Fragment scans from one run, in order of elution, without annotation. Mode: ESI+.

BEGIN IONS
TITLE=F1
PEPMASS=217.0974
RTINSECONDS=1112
201.014 27
199.934 60
199.068 28
197.868 17
195.960 31
176.948 42
172.999 100
170.988 37
116.144 19
END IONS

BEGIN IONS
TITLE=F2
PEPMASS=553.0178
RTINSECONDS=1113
543.182 13
542.205 15
534.230 18
532.305 11
528.388 10
523.731 14
523.497 16
523.046 10
522.738 11
522.154 10
508.193 12
503.149 11
497.234 11
493.279 14
492.756 13
492.240 32
491.915 10
491.736 12
491.530 11
491.254 19
490.572 15
489.789 10
474.287 16
473.310 42
471.713 12
455.255 17
361.889 100
326.186 14
END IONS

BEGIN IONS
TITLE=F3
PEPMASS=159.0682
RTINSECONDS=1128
156.880 15
149.917 100
149.022 15
141.985 64
128.023 14
116.002 12
115.002 63
112.949 18
END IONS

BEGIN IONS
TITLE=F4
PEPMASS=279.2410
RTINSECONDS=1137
276.826 27
276.011 38
261.143 25
260.950 31
259.970 25
259.044 22
257.879 26
255.972 14
255.739 17
254.732 23
249.983 17
235.999 14
235.038 24
233.137 15
220.013 21
219.028 100
209.092 20
208.069 88
206.974 21
205.086 18
180.009 14
177.093 27
176.121 17
173.102 13
168.993 15
159.146 22
149.099 39
121.076 21
END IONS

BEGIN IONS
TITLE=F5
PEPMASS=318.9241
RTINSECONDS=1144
302.193 6
301.123 96
300.136 10
299.068 32
295.840 4
284.090 13
283.097 100
275.991 3
275.123 3
273.083 5
268.033 3
267.046 26
265.077 14
259.064 4
257.102 7
255.161 10
250.975 4
249.069 15
233.100 4
231.085 35
219.017 9
217.065 7
205.062 4
202.979 4
193.037 4
187.046 6
181.092 4
175.097 3
END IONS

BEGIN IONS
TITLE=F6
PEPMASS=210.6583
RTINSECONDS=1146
208.029 25
204.773 23
191.060 100
188.958 13
185.898 28
173.084 16
167.085 10
150.022 14
END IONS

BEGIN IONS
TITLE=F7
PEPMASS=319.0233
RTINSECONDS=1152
302.119 14
301.111 100
300.297 6
300.080 6
299.234 33
297.685 4
294.693 5
284.081 18
283.091 74
281.026 4
273.069 8
271.072 5
267.074 27
265.113 9
263.007 6
257.066 8
255.097 7
249.032 18
233.054 10
231.919 7
231.038 26
229.116 5
218.993 15
217.064 7
215.091 6
213.098 5
186.975 8
175.134 5
END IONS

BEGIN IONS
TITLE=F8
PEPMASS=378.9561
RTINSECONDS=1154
360.110 15
356.387 14
309.236 57
295.191 100
293.137 17
281.194 16
255.232 23
254.161 26
253.131 85
252.077 21
251.149 37
243.202 19
239.138 27
225.153 19
213.189 19
211.125 16
203.107 16
199.101 28
191.130 12
187.089 12
185.040 20
171.097 72
163.057 15
159.120 59
157.148 26
150.131 18
145.114 35
143.046 13
END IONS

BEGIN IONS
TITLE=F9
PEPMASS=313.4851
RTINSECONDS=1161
309.840 59
302.742 42
301.837 30
295.821 66
295.136 34
293.869 39
291.679 38
289.180 43
281.107 59
278.960 44
272.209 33
269.729 29
268.263 94
267.101 64
263.769 28
257.300 100
240.194 28
237.218 28
221.169 39
213.147 38
189.097 58
151.097 39
137.086 92
125.117 29
123.061 30
109.102 67
103.138 29
101.081 54
END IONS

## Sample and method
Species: Fungi
Acquired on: amaZon X
Study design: Crude extracts of many fungal strains isolated from plant root endosphere were profiled by UPLC-ESI-MS/MS for chemotaxonomy. Each run is a different strain in pure culture.
Preparation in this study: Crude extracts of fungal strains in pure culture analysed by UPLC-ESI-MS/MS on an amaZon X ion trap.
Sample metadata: method: UPLC-ESI-MS/MS, amaZon X; material: crude extract of pure fungal culture; setting: root endosphere isolate
Project: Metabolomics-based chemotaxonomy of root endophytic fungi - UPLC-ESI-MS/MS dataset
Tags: Endophytes, Fungi
